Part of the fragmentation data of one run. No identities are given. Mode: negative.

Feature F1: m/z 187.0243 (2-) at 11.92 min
99.044; 281 | 115.039; 64 | 125.024; 1000 | 143.034; 140 | 143.054; 94 | 187.024; 346

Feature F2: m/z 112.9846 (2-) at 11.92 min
68.995; 1000 | 85.028; 83 | 112.984; 54

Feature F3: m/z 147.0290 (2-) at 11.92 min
57.033; 114 | 59.012; 30 | 71.012; 31 | 71.048; 21 | 74.081; 30 | 75.008; 547 | 77.226; 24 | 77.292; 23 | 77.308; 23 | 77.338; 27 | 77.383; 25 | 77.946; 24 | 80.695; 21 | 84.487; 21 | 84.492; 28 | 85.028; 401 | 87.008; 609 | 89.023; 343 | 92.760; 22 | 102.055; 271 | 103.039; 335 | 103.058; 928 | 121.792; 24 | 129.018; 148 | 129.038; 749 | 133.980; 26 | 147.029; 1000 | 156.275; 35

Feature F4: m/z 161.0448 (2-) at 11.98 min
57.033; 43 | 59.013; 241 | 70.569; 12 | 71.013; 218 | 71.049; 114 | 72.992; 16 | 73.028; 190 | 75.007; 11 | 76.974; 11 | 80.411; 12 | 81.033; 45 | 83.013; 86 | 84.052; 12 | 85.029; 304 | 87.007; 19 | 89.024; 86 | 92.304; 12 | 95.012; 19 | 97.029; 87 | 99.044; 199 | 101.024; 189 | 107.886; 20 | 113.024; 72 | 115.038; 64 | 117.055; 181 | 131.034; 284 | 143.034; 396 | 161.045; 1000

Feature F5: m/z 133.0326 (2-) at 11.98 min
60.855; 21 | 68.970; 21 | 71.013; 25 | 72.016; 104 | 73.633; 20 | 74.176; 22 | 76.751; 31 | 76.782; 27 | 76.869; 29 | 77.944; 28 | 80.181; 29 | 80.215; 27 | 83.882; 25 | 83.887; 34 | 83.958; 32 | 86.364; 33 | 87.907; 29 | 88.039; 312 | 89.043; 1000 | 92.062; 25 | 101.585; 23 | 115.022; 84 | 116.006; 328 | 118.622; 23 | 133.033; 644 | 141.015; 25

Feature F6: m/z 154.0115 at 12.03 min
58.939; 17 | 64.420; 20 | 71.013; 645 | 72.008; 58 | 74.385; 16 | 77.544; 16 | 77.947; 14 | 81.044; 17 | 86.370; 15 | 93.045; 91 | 93.050; 15 | 107.886; 18 | 110.024; 144 | 110.071; 23 | 111.005; 90 | 112.001; 29 | 112.971; 13 | 121.796; 17 | 134.242; 15 | 134.254; 13 | 136.001; 98 | 137.035; 78 | 154.012; 1000

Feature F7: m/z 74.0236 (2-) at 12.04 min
74.024; 1000

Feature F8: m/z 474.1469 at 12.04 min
88.039; 131 | 115.002; 41 | 132.029; 1000

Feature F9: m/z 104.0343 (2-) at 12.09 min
72.008; 669 | 74.024; 1000 | 104.034; 575

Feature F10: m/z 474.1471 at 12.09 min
88.039; 118 | 115.002; 44 | 132.029; 1000

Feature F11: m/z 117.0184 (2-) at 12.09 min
71.049; 95 | 73.028; 1000 | 83.658; 21 | 99.007; 33 | 117.018; 220

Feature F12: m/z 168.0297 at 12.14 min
124.040; 1000 | 168.028; 225

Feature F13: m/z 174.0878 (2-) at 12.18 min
88.039; 43 | 112.040; 20 | 128.034; 67 | 130.050; 44 | 131.082; 1000 | 156.030; 26 | 174.088; 25

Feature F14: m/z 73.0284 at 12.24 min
54.128; 10 | 68.009; 7 | 68.026; 7 | 70.889; 8 | 70.893; 7 | 70.912; 7 | 70.958; 8 | 73.028; 1000

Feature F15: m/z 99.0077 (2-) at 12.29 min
50.707; 29 | 50.952; 30 | 52.801; 34 | 55.018; 194 | 58.937; 39 | 70.965; 37 | 70.998; 40 | 71.013; 161 | 71.158; 37 | 74.130; 47 | 77.185; 39 | 77.213; 44 | 77.282; 64 | 77.368; 37 | 77.481; 41 | 77.944; 55 | 78.964; 44 | 84.467; 49 | 88.961; 35 | 89.581; 36 | 92.625; 38 | 96.231; 59 | 99.008; 1000 | 109.934; 38 | 119.361; 40

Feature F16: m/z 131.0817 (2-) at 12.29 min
54.127; 9 | 59.085; 7 | 66.399; 8 | 70.450; 8 | 73.363; 8 | 76.586; 10 | 76.725; 9 | 80.162; 8 | 83.060; 9 | 83.703; 8 | 83.796; 8 | 83.815; 8 | 83.849; 9 | 84.077; 7 | 85.029; 8 | 86.363; 9 | 87.044; 45 | 87.790; 8 | 107.881; 10 | 131.082; 1000 | 134.311; 11 | 140.742; 8

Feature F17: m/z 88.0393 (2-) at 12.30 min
51.742; 17 | 54.127; 19 | 54.418; 15 | 54.918; 16 | 67.537; 18 | 70.197; 15 | 76.618; 25 | 77.943; 17 | 88.039; 1000 | 91.600; 18 | 91.875; 24 | 96.225; 25 | 107.878; 21

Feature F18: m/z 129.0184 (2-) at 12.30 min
56.268; 25 | 71.040; 33 | 73.847; 31 | 77.092; 32 | 77.120; 45 | 77.395; 31 | 85.029; 1000 | 86.365; 28 | 88.535; 33 | 101.023; 325 | 112.757; 27 | 121.788; 37 | 129.019; 637 | 130.961; 25 | 133.921; 37

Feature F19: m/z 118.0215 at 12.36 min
73.028; 354 | 74.032; 1000 | 100.011; 134 | 118.022; 408

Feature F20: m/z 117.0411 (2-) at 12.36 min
73.028; 1000 | 99.008; 102

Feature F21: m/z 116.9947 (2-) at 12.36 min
73.028; 1000 | 99.008; 108

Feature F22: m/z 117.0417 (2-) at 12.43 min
73.028; 1000 | 99.008; 101

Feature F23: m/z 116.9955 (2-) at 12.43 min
73.028; 1000 | 99.008; 105

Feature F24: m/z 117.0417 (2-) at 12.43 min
73.028; 1000 | 99.008; 114

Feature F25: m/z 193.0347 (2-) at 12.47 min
57.033; 32 | 59.013; 942 | 64.415; 36 | 71.013; 699 | 72.992; 1000 | 73.028; 191 | 74.168; 44 | 74.228; 31 | 75.007; 47 | 77.368; 37 | 80.938; 31 | 85.028; 350 | 86.362; 34 | 88.646; 32 | 89.023; 367 | 95.013; 56 | 101.023; 319 | 103.003; 292 | 113.024; 896 | 121.785; 43 | 129.018; 32 | 131.034; 195 | 133.014; 170 | 156.261; 38 | 157.014; 51 | 175.024; 48 | 184.479; 29 | 193.035; 500

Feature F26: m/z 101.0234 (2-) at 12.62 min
56.995; 1000 | 58.937; 112 | 59.013; 311 | 60.992; 693 | 68.076; 91 | 68.515; 96 | 70.696; 122 | 71.012; 129 | 73.028; 400 | 77.145; 113 | 77.234; 84 | 77.573; 98 | 77.598; 85 | 77.945; 100 | 84.337; 97 | 86.362; 124 | 101.023; 383 | 107.875; 82 | 107.882; 114

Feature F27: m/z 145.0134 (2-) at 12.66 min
57.033; 108 | 59.218; 24 | 73.028; 58 | 74.057; 35 | 74.116; 33 | 77.307; 33 | 77.312; 32 | 77.331; 30 | 77.350; 31 | 77.366; 28 | 77.371; 25 | 77.460; 30 | 80.829; 28 | 80.845; 27 | 83.992; 26 | 84.459; 38 | 101.023; 1000 | 107.876; 28 | 133.981; 35 | 145.013; 140 | 156.274; 94

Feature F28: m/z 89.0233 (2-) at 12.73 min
50.373; 8 | 56.532; 9 | 59.012; 14 | 64.414; 11 | 70.933; 8 | 71.013; 17 | 71.028; 9 | 74.050; 10 | 74.062; 8 | 74.231; 7 | 84.206; 9 | 86.361; 9 | 89.023; 1000 | 96.224; 11

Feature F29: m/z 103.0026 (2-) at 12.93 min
59.013; 1000 | 103.003; 90

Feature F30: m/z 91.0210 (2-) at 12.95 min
59.013; 25 | 59.966; 134 | 74.990; 1000 | 75.961; 43 | 91.021; 183 | 93.000; 700

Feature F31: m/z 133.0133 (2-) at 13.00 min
71.013; 453 | 72.992; 101 | 89.023; 61 | 115.003; 1000 | 133.013; 484

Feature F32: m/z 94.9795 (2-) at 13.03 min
76.969; 1000 | 94.980; 421

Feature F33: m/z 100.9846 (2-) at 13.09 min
56.995; 1000 | 59.013; 135 | 60.992; 436 | 65.396; 54 | 65.461; 35 | 70.698; 58 | 70.938; 59 | 70.952; 50 | 71.013; 56 | 73.028; 229 | 74.008; 55 | 77.256; 79 | 77.261; 48 | 77.267; 44 | 77.282; 44 | 77.339; 43 | 77.357; 49 | 77.943; 57 | 80.728; 56 | 80.751; 56 | 84.440; 56 | 84.464; 49 | 87.104; 42 | 88.551; 47 | 88.853; 42 | 96.228; 53 | 107.878; 42

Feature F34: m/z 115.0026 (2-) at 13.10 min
59.057; 55 | 71.013; 1000 | 73.474; 71 | 83.777; 58 | 83.828; 84 | 83.910; 63 | 92.161; 60 | 104.831; 63 | 106.902; 71 | 107.881; 75 | 115.002; 105

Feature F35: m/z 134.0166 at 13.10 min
58.935; 20 | 71.013; 150 | 72.016; 317 | 72.992; 43 | 73.995; 38 | 74.032; 22 | 90.026; 31 | 107.883; 24 | 116.006; 1000 | 134.017; 475

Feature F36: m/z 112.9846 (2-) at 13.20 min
68.995; 1000 | 85.028; 48 | 112.985; 57

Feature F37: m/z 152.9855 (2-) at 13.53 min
71.013; 118 | 79.956; 25 | 80.964; 1000 | 134.975; 26 | 152.986; 805

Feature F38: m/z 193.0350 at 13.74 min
57.033; 39 | 59.013; 840 | 71.013; 640 | 72.992; 1000 | 73.028; 210 | 75.008; 46 | 83.012; 26 | 85.029; 380 | 89.023; 326 | 95.013; 62 | 99.007; 24 | 101.023; 309 | 103.003; 259 | 113.023; 869 | 129.018; 41 | 131.034; 172 | 133.014; 165 | 157.013; 49 | 163.024; 30 | 175.025; 50 | 193.035; 437

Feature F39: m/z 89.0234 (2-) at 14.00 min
59.013; 11 | 65.287; 9 | 67.975; 8 | 67.979; 9 | 68.005; 8 | 70.689; 8 | 70.836; 12 | 70.840; 12 | 70.868; 9 | 71.013; 33 | 73.885; 8 | 73.954; 8 | 77.098; 10 | 77.127; 9 | 77.132; 10 | 77.151; 8 | 77.205; 8 | 77.220; 9 | 80.636; 9 | 84.296; 10 | 84.301; 14 | 84.343; 9 | 84.373; 10 | 87.008; 13 | 89.023; 1000 | 92.519; 10 | 97.092; 9 | 97.190; 8

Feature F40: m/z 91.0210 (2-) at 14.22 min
59.013; 33 | 59.966; 102 | 74.990; 1000 | 75.961; 43 | 91.021; 166 | 93.000; 698

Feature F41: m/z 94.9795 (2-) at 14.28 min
76.969; 1000 | 94.980; 412

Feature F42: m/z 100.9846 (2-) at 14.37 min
50.150; 43 | 56.995; 1000 | 59.013; 67 | 60.992; 412 | 64.414; 36 | 70.320; 37 | 70.698; 38 | 73.028; 180 | 73.238; 34 | 74.355; 36 | 77.943; 51 | 80.117; 48 | 80.136; 49 | 83.820; 51 | 83.951; 57 | 87.766; 38 | 87.905; 48 | 107.880; 53 | 118.743; 40

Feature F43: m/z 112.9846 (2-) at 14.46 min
68.995; 1000 | 112.985; 63

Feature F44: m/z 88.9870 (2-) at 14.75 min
57.790; 72 | 58.940; 70 | 59.012; 86 | 60.992; 1000 | 62.849; 67 | 68.001; 75 | 70.640; 67 | 70.700; 92 | 70.811; 83 | 70.908; 91 | 71.012; 293 | 73.697; 65 | 73.909; 92 | 73.925; 73 | 77.098; 78 | 77.161; 107 | 77.208; 91 | 80.628; 77 | 84.442; 79 | 87.008; 113 | 88.987; 661 | 101.604; 82 | 102.121; 64 | 107.882; 67

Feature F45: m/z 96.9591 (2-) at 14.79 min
76.968; 10 | 78.958; 109 | 78.966; 39 | 79.956; 83 | 96.959; 1000

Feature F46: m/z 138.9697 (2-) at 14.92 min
79.956; 683 | 94.980; 1000 | 138.970; 431

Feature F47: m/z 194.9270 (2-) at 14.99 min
96.959; 1000 | 194.927; 31

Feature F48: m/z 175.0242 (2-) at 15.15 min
69.034; 151 | 71.012; 24 | 87.044; 164 | 112.984; 32 | 113.024; 92 | 131.034; 70 | 157.014; 1000 | 175.024; 198

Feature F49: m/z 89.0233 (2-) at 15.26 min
56.741; 7 | 59.154; 7 | 63.351; 7 | 65.234; 7 | 67.762; 9 | 70.697; 10 | 70.718; 9 | 70.790; 9 | 70.812; 9 | 71.013; 32 | 73.610; 10 | 73.727; 8 | 73.776; 9 | 73.834; 8 | 76.866; 9 | 77.000; 9 | 77.083; 9 | 77.942; 11 | 84.123; 9 | 86.364; 10 | 87.008; 29 | 89.023; 1000 | 107.880; 8

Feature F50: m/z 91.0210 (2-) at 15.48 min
59.966; 108 | 74.990; 1000 | 75.961; 50 | 91.021; 174 | 93.000; 717

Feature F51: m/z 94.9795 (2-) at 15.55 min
76.969; 1000 | 94.980; 409

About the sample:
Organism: Homo sapiens
Instrument: Thermo Q Exactive HF hybrid Orbitrap
Clinical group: peanut allergic
Material: feces
This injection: allergic infant: Allergic 8 yrs; chromatography: HILIC; SeQuant ZIC-pHILIC (150 x 2.1 mm,5um)
Dataset: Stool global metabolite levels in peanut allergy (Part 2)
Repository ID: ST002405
